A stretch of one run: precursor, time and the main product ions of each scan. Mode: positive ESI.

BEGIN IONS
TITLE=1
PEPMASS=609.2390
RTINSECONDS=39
116.967 72
134.981 21
195.036 999
324.102 34
609.242 356
END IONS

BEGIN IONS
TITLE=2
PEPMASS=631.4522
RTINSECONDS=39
437.192 999
453.169 44
622.938 36
631.450 302
END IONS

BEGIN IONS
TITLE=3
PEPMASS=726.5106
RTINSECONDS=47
145.123 25
227.071 181
281.142 42
312.161 999
415.214 235
432.248 39
453.169 52
454.165 32
666.174 28
726.512 573
END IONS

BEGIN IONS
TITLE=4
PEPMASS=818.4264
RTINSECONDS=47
119.086 99
135.080 22
281.137 51
331.131 117
387.192 999
404.220 226
415.211 957
432.238 394
801.390 24
818.425 314
END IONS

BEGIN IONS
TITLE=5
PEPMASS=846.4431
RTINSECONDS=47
119.086 89
135.080 22
281.138 54
415.212 999
432.238 335
846.443 111
END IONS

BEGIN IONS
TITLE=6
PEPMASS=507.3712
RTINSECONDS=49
116.969 83
133.081 59
147.101 42
159.136 119
189.151 94
191.122 71
195.031 228
425.151 106
498.850 537
507.368 999
END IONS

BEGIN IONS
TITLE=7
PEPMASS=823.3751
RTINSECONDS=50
409.175 132
437.194 999
455.168 41
823.376 203
END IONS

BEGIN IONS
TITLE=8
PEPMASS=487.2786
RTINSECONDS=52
59.062 148
73.079 12
100.113 18
324.907 23
416.356 10
434.319 13
469.335 24
487.281 999
END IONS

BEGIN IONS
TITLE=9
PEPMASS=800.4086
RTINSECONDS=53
119.085 103
281.138 79
313.118 139
369.182 604
386.208 283
397.198 45
414.235 30
415.211 999
432.238 289
800.408 195
END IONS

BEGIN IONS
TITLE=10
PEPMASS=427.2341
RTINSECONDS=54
59.063 324
115.117 14
159.135 16
217.177 9
284.173 11
363.333 17
364.244 14
391.329 12
410.324 101
427.238 999
END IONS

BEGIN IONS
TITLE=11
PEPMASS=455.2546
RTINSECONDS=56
59.062 287
59.084 8
239.144 10
240.148 16
375.008 16
453.697 32
455.252 999
END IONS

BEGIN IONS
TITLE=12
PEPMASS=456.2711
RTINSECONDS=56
59.063 999
119.091 107
156.139 291
223.163 110
291.228 125
303.231 128
344.940 136
375.321 332
403.326 724
421.331 916
END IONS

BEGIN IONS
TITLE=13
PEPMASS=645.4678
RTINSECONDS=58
145.120 30
205.142 30
230.249 324
231.252 191
416.270 19
435.160 20
603.307 23
628.467 24
636.936 71
645.464 999
END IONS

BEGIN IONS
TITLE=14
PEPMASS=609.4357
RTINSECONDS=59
116.968 51
133.086 31
147.100 23
159.135 38
195.036 421
373.761 18
407.307 21
549.355 40
600.933 94
609.439 999
END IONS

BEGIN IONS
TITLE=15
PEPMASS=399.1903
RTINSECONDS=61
83.051 94
119.084 215
199.073 76
227.049 127
256.961 78
283.115 61
287.075 175
338.959 99
343.131 999
381.322 76
END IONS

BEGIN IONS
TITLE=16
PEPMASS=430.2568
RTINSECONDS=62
133.065 952
133.105 33
251.129 999
279.121 206
333.295 39
385.199 166
395.184 56
413.190 199
413.207 43
430.261 843
END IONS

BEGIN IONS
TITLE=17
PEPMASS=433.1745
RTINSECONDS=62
119.086 348
120.089 165
133.065 97
134.068 59
135.080 143
136.085 74
281.139 88
282.142 164
415.213 59
416.216 999
END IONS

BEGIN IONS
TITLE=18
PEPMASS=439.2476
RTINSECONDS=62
111.045 139
119.086 852
133.072 153
177.125 108
214.953 119
223.167 30
261.110 611
368.317 39
422.368 125
439.247 999
END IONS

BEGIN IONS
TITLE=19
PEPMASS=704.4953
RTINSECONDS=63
89.060 52
103.075 125
147.106 22
177.112 74
184.076 25
337.240 68
547.345 43
687.478 49
687.506 97
704.489 999
END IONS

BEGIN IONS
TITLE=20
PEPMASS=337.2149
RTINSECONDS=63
59.063 129
119.083 55
133.069 155
201.050 72
216.966 74
279.092 267
295.036 115
337.216 999
END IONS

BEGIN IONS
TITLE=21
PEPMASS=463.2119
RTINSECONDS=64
59.064 144
59.073 21
257.025 22
269.212 22
342.040 25
433.185 142
463.206 999
END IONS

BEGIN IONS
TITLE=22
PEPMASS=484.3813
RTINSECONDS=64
275.221 95
327.200 169
403.359 434
413.341 280
421.379 183
431.351 427
449.333 81
449.363 459
467.371 749
484.382 999
END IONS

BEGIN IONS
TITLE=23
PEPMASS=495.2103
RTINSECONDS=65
184.071 90
185.080 13
434.932 30
435.164 121
460.352 31
489.349 54
495.215 999
END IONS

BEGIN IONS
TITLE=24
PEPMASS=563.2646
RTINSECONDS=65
59.063 83
116.969 49
133.076 35
195.036 249
503.306 68
563.272 999
END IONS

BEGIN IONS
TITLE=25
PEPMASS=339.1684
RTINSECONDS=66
98.972 100
129.068 98
158.998 385
219.016 260
219.053 127
227.050 811
256.965 158
278.953 178
283.109 999
304.232 143
END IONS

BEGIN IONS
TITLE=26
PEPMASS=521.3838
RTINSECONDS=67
59.051 47
59.063 44
89.062 61
159.140 45
503.389 34
503.415 57
504.222 134
504.247 286
512.872 308
521.385 999
END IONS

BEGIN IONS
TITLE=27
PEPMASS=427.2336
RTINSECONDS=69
59.063 351
410.294 24
418.324 95
427.231 999
END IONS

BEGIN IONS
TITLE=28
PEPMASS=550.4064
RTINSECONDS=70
119.051 92
133.090 60
255.233 62
399.160 103
497.370 115
505.230 378
533.385 90
541.888 178
541.904 166
550.403 999
END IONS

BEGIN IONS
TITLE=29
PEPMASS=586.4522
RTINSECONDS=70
59.051 25
173.159 38
274.273 24
274.281 36
299.131 19
300.146 50
569.333 26
569.422 102
569.444 103
586.454 999
END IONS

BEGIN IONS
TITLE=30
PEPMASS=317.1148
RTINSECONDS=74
134.105 32
196.920 77
196.947 58
214.966 60
246.232 64
256.967 396
264.237 256
282.247 261
300.261 154
317.115 999
END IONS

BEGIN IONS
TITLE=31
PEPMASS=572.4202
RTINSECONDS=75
59.053 46
159.140 43
184.071 46
239.164 70
509.272 51
537.412 79
555.406 127
555.431 103
563.901 148
572.421 999
END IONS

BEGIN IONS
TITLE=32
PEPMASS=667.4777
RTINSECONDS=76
59.049 55
191.126 99
570.460 239
607.286 70
650.409 109
667.479 999
END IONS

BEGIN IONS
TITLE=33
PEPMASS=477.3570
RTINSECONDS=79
59.059 17
59.065 33
436.122 45
477.350 999
END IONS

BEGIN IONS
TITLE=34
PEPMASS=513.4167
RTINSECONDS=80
59.063 515
165.133 782
184.071 248
279.233 102
281.246 306
281.262 306
328.204 441
330.255 443
390.967 120
478.387 999
END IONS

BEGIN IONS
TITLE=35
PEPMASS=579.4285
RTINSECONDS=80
104.109 20
184.075 108
185.080 22
451.148 21
520.347 122
521.347 999
562.280 46
570.919 86
579.429 585
END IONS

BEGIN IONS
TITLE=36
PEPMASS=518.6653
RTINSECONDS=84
119.087 251
184.072 999
455.185 638
473.189 100
487.775 610
500.327 412
501.238 824
502.331 413
END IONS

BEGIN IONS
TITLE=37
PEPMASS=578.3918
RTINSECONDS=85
104.108 36
184.074 149
502.327 64
520.340 999
578.391 104
END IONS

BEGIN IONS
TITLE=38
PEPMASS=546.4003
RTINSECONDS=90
104.107 32
133.087 51
184.074 741
185.077 50
247.203 32
291.231 81
403.238 102
528.337 142
529.375 388
546.395 999
END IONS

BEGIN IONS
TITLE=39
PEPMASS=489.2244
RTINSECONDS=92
59.062 196
105.071 46
187.111 16
249.116 19
369.166 26
369.174 30
436.383 13
472.285 13
472.402 26
489.230 999
END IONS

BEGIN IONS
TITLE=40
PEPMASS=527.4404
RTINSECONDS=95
59.063 243
59.085 15
104.103 15
133.093 19
219.175 85
328.219 18
425.201 139
492.382 22
509.347 11
527.442 999
END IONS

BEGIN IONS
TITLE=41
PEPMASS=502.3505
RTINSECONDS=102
104.111 82
131.004 13
133.083 51
161.029 74
165.091 28
313.263 78
443.274 414
485.355 283
502.346 999
END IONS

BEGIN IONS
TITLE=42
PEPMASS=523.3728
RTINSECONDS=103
86.095 26
125.000 33
184.074 999
185.077 218
505.336 43
505.357 56
END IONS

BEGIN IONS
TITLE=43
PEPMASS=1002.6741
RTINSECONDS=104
159.138 13
478.317 22
496.339 168
518.321 86
755.012 34
910.529 23
991.649 69
991.679 132
999.434 35
1002.660 999
END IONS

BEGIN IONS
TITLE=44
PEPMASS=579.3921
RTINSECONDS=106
59.063 129
104.107 372
117.012 213
279.115 158
519.320 274
521.346 358
527.314 201
534.302 156
549.155 999
561.486 129
END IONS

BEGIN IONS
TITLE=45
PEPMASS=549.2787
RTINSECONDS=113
59.062 999
184.075 769
195.037 624
319.202 192
490.247 792
504.331 241
END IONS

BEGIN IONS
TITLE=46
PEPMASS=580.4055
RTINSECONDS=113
104.108 30
184.073 110
504.345 46
522.357 999
580.407 153
END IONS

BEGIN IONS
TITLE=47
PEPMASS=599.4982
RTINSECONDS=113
59.064 136
219.174 28
237.092 44
319.194 602
337.205 129
337.223 24
518.341 44
582.259 41
582.396 23
599.496 999
END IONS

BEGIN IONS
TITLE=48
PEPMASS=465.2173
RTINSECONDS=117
119.084 102
197.072 146
220.125 349
223.147 124
235.147 999
237.163 302
281.110 90
313.136 117
331.145 636
465.216 311
END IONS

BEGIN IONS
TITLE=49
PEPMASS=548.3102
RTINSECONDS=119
104.109 66
119.086 147
184.073 275
195.036 109
263.129 67
397.198 82
489.235 178
530.357 84
531.273 638
548.311 999
END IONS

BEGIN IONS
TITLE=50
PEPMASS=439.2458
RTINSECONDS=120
133.066 24
135.082 24
207.104 43
263.130 23
305.165 22
319.194 999
337.208 183
379.217 216
439.248 221
END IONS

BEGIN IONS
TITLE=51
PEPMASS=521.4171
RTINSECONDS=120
184.075 296
195.040 171
259.009 249
391.283 258
401.196 985
461.227 313
465.187 882
467.393 317
485.403 342
503.410 999
END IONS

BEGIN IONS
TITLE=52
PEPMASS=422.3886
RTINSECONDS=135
89.063 30
95.089 24
133.086 32
195.032 44
195.125 176
240.166 87
275.129 31
362.243 36
377.323 146
422.383 999
END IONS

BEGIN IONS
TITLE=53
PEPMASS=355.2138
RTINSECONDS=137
295.194 999
313.207 413
331.221 20
END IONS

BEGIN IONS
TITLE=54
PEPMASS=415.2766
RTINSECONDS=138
119.085 42
295.195 999
313.204 389
331.215 49
355.218 255
373.226 65
415.281 418
END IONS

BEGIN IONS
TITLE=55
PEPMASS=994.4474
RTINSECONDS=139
377.098 156
433.154 255
489.216 999
489.250 94
506.232 48
506.243 209
865.300 156
921.318 58
921.355 58
994.456 247
END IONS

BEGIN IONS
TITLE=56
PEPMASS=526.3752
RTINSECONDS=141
184.073 330
185.077 122
186.077 130
223.060 23
327.205 80
453.123 53
491.408 29
508.367 73
509.184 232
526.375 999
END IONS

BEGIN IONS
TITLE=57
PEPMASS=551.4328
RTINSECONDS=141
119.086 237
120.088 97
238.166 121
295.195 726
297.137 106
313.208 354
399.192 167
400.210 95
534.290 924
551.434 999
END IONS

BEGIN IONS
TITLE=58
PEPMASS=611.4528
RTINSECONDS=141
279.237 61
280.232 82
295.194 855
313.204 339
373.224 84
551.434 999
558.471 146
576.470 537
594.474 309
594.508 87
END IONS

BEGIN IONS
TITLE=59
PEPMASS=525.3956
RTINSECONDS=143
86.096 26
125.001 37
184.073 999
185.076 272
507.363 97
END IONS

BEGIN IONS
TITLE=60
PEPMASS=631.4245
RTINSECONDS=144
120.093 49
195.038 60
417.256 91
418.261 66
437.184 88
511.211 64
531.285 66
532.279 195
546.351 165
631.427 999
END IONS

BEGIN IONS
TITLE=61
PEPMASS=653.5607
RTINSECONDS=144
59.063 999
184.077 112
185.073 67
217.016 81
459.357 71
552.415 81
552.436 194
608.360 163
633.457 62
651.452 84
END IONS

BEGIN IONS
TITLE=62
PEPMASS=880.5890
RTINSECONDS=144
119.086 53
263.134 52
307.111 44
333.305 154
350.322 195
397.183 50
397.209 73
411.184 80
531.270 999
548.301 624
END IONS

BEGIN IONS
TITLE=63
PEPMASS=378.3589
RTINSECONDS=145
129.033 66
151.096 138
201.047 120
256.964 238
257.964 233
274.969 96
279.096 133
297.017 50
318.207 181
378.359 999
END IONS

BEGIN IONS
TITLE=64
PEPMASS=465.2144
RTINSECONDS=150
119.086 70
167.074 71
220.124 407
223.147 165
235.148 823
237.165 173
281.107 94
331.142 999
361.202 58
465.220 178
END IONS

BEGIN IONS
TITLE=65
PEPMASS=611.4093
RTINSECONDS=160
277.214 56
280.234 94
295.225 50
524.378 38
557.452 52
558.460 103
575.473 51
576.471 254
594.474 228
611.414 999
END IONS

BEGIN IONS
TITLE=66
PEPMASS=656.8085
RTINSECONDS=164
525.177 24
526.179 40
527.184 87
581.245 80
582.246 92
583.248 398
637.302 181
638.312 35
639.312 999
656.812 43
END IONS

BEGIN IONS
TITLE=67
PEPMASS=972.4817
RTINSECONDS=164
581.243 142
637.305 999
654.329 277
972.481 221
END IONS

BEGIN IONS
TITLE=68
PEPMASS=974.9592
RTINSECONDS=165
581.236 245
637.305 999
638.309 311
639.316 267
640.314 208
654.332 195
655.331 78
656.343 106
659.285 717
974.963 775
END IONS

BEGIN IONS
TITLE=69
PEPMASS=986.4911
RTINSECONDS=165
581.231 67
581.253 122
637.303 999
638.323 50
654.328 56
660.296 102
675.244 46
682.357 564
682.394 122
986.490 184
END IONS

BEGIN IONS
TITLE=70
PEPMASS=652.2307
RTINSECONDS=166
184.074 56
579.231 64
635.286 999
637.301 21
END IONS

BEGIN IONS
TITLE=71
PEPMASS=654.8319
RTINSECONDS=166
337.024 64
393.087 60
469.117 38
525.180 190
581.242 687
582.246 48
637.303 999
638.310 137
END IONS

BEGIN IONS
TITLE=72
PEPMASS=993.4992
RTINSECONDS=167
581.219 138
581.251 319
637.304 999
638.308 590
654.346 360
655.327 226
695.339 214
695.359 352
695.383 107
993.497 180
END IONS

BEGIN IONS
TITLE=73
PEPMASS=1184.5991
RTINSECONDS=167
119.086 24
397.202 46
411.181 28
531.274 999
548.298 81
637.303 140
654.330 45
1184.595 472
END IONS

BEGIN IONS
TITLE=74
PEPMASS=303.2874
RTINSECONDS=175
89.061 57
97.993 120
107.069 251
138.967 999
203.178 259
286.225 717
END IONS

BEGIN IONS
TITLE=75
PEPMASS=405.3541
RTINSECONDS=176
59.064 191
105.072 43
109.096 13
175.115 66
195.043 35
238.912 58
245.185 59
388.194 205
388.307 74
405.357 999
END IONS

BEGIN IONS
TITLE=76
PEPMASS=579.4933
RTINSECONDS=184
59.063 43
119.086 71
125.095 32
195.035 73
265.130 31
533.291 33
534.282 450
543.472 37
561.490 656
579.491 999
END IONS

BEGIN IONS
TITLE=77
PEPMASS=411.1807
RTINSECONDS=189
111.043 75
116.968 57
133.064 143
149.023 230
150.027 274
195.035 173
217.017 999
281.254 119
394.206 105
411.177 191
END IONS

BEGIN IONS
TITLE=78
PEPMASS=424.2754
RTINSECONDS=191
127.077 94
237.149 241
237.164 97
239.147 226
323.222 679
341.228 135
341.243 116
379.215 81
407.286 126
424.276 999
END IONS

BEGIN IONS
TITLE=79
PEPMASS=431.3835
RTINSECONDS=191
116.969 336
163.151 196
173.140 108
195.036 724
209.145 119
228.196 391
237.083 999
244.181 96
244.194 96
244.200 144
END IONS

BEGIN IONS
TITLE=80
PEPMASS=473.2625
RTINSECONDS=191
59.064 203
195.035 231
468.894 23
473.265 999
END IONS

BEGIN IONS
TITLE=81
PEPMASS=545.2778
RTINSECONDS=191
144.948 25
183.041 175
229.002 483
435.167 999
545.280 579
END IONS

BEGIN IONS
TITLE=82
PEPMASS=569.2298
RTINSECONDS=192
448.998 55
488.438 58
498.431 136
509.012 20
513.104 118
533.440 30
534.478 80
551.464 82
552.456 82
569.230 999
END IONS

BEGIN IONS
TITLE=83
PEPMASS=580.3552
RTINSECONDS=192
116.969 58
134.976 99
195.035 999
545.443 275
562.490 330
580.356 50
END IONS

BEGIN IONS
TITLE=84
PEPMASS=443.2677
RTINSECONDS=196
309.208 333
323.227 999
327.221 160
341.237 483
359.245 57
383.245 304
401.256 71
443.269 354
END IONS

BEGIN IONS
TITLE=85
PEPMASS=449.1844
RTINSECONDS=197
83.051 48
117.012 51
147.018 38
243.018 270
331.093 34
361.099 36
387.150 50
417.165 103
431.338 52
449.187 999
END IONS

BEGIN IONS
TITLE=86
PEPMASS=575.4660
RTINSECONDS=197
59.060 13
517.246 25
557.460 117
558.448 78
575.464 999
END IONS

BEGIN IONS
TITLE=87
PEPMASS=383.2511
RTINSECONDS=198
81.068 36
323.224 999
341.238 370
359.248 35
365.333 39
383.256 515
END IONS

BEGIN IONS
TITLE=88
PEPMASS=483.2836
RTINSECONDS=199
113.097 223
199.003 134
283.177 272
284.180 104
341.198 193
341.216 79
382.266 112
423.246 568
466.384 123
483.286 999
END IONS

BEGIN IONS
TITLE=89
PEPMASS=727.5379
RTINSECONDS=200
309.208 96
323.227 138
327.220 38
341.238 77
383.252 133
443.267 223
607.497 214
667.517 999
686.493 42
727.548 54
END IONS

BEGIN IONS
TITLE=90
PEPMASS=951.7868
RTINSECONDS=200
309.209 42
323.224 57
327.225 22
607.494 137
667.518 999
685.547 29
891.775 82
951.779 244
END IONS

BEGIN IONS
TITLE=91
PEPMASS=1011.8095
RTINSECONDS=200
309.219 30
327.215 43
653.500 26
667.517 999
685.544 49
727.454 41
727.538 80
951.742 72
951.795 116
1011.810 864
END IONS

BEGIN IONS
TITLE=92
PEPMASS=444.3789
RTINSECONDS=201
59.063 665
310.213 67
315.173 40
323.221 47
324.231 269
341.238 49
342.235 74
342.246 80
384.254 141
444.377 999
END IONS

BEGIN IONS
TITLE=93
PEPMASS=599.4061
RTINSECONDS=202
219.174 536
220.178 571
221.181 260
526.314 21
528.486 14
539.231 20
546.480 17
546.494 20
582.379 79
599.410 999
END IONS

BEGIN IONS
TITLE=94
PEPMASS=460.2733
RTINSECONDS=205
119.085 432
135.081 126
281.146 181
363.317 126
400.204 59
402.355 88
415.208 773
425.333 181
443.268 62
460.270 999
END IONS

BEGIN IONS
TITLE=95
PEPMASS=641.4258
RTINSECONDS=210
219.175 999
308.271 30
361.233 49
624.407 108
641.435 582
END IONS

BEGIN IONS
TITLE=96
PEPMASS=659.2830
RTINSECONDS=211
539.231 25
637.306 48
659.292 999
END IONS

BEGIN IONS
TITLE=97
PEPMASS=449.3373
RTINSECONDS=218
59.063 513
116.968 56
153.127 70
195.035 130
243.017 132
297.241 71
417.157 58
431.022 75
431.390 139
449.342 999
END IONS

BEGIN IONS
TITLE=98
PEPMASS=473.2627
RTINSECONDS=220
59.062 209
116.965 28
195.035 157
201.051 19
237.091 22
279.084 146
473.262 999
END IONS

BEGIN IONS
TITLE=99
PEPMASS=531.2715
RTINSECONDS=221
119.086 518
133.065 100
235.158 49
243.099 58
307.116 57
348.843 30
397.195 149
411.181 145
417.159 33
531.271 999
END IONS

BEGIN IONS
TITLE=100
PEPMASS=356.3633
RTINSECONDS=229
59.063 999
59.088 50
249.181 47
253.142 110
272.959 50
321.275 64
339.251 55
339.293 97
339.336 97
356.359 626
END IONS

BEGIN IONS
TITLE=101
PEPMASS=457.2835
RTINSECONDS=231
59.065 194
232.985 270
293.008 433
294.934 348
323.217 273
323.229 409
345.153 282
397.276 202
401.225 999
439.306 424
END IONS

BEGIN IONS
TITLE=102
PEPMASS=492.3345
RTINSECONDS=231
116.966 70
195.035 999
251.048 51
307.108 113
363.178 767
419.225 132
475.285 211
475.304 622
END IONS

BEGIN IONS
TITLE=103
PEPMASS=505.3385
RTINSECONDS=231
59.062 149
187.145 74
195.033 50
505.334 999
END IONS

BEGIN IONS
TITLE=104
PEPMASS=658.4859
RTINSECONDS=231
133.064 27
177.091 210
459.265 66
598.410 31
598.438 9
658.486 999
END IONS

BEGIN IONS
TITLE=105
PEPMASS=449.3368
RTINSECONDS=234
59.063 612
114.092 52
116.967 77
195.032 43
388.978 44
389.337 202
431.372 46
431.382 55
432.350 65
449.342 999
END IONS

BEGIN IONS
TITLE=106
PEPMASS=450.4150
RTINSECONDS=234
59.064 121
89.062 115
151.096 157
155.070 108
341.055 108
347.316 999
415.357 499
433.210 623
433.382 421
450.412 554
END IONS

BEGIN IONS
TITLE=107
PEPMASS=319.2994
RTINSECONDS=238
81.069 16
81.073 115
95.084 71
95.094 107
137.132 43
240.972 85
258.966 117
319.296 999
END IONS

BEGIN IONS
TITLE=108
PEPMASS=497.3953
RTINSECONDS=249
59.063 359
89.062 141
178.119 100
184.070 317
283.183 503
377.306 580
415.273 380
437.291 546
480.412 245
497.400 999
END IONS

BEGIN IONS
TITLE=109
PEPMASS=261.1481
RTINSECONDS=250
98.976 999
99.975 107
140.002 54
141.008 217
159.001 385
160.010 77
160.034 39
177.010 162
END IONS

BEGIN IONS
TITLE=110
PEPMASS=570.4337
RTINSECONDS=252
133.064 66
177.091 479
371.218 182
489.466 209
499.433 72
517.461 150
535.474 178
553.434 50
553.478 157
570.435 999
END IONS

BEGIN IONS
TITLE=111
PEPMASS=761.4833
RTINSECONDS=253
179.107 42
203.142 20
219.174 839
688.400 25
744.455 130
761.485 999
END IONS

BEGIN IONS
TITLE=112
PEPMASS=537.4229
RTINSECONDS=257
59.064 152
116.970 60
195.036 438
282.054 183
299.061 66
416.050 61
417.151 74
504.097 67
520.132 88
537.426 999
END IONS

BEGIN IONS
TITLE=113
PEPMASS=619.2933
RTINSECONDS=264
195.033 46
361.140 12
417.220 27
533.202 15
563.223 31
589.275 197
619.296 999
END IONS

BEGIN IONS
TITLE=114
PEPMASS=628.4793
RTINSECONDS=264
133.064 29
177.091 322
223.064 21
355.070 127
371.100 121
415.229 53
445.114 25
611.416 57
611.440 67
628.480 999
END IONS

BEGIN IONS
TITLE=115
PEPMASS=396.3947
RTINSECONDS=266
59.063 999
101.060 77
113.132 44
119.071 24
149.024 656
249.074 34
261.148 74
379.212 345
379.256 22
396.394 512
END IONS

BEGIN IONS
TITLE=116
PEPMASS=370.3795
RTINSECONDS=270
59.063 818
212.237 44
247.218 32
312.334 36
324.328 59
325.332 370
353.258 95
353.290 38
353.344 83
370.379 999
END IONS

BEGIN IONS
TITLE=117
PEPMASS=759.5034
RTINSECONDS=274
177.127 131
184.074 309
185.076 49
219.175 860
281.051 30
686.423 44
742.487 160
759.507 999
END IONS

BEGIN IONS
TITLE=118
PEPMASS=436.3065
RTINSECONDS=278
149.027 26
275.162 21
374.269 47
376.287 507
392.282 25
394.301 186
419.159 52
419.314 52
419.331 21
436.310 999
END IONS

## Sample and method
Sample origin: Homo sapiens
Sample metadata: material: serum; clinical group: no significant arthralgia, stayed on therapy; treatment: aromatase inhibitor therapy; time: 3 months; method: positive mode
Study: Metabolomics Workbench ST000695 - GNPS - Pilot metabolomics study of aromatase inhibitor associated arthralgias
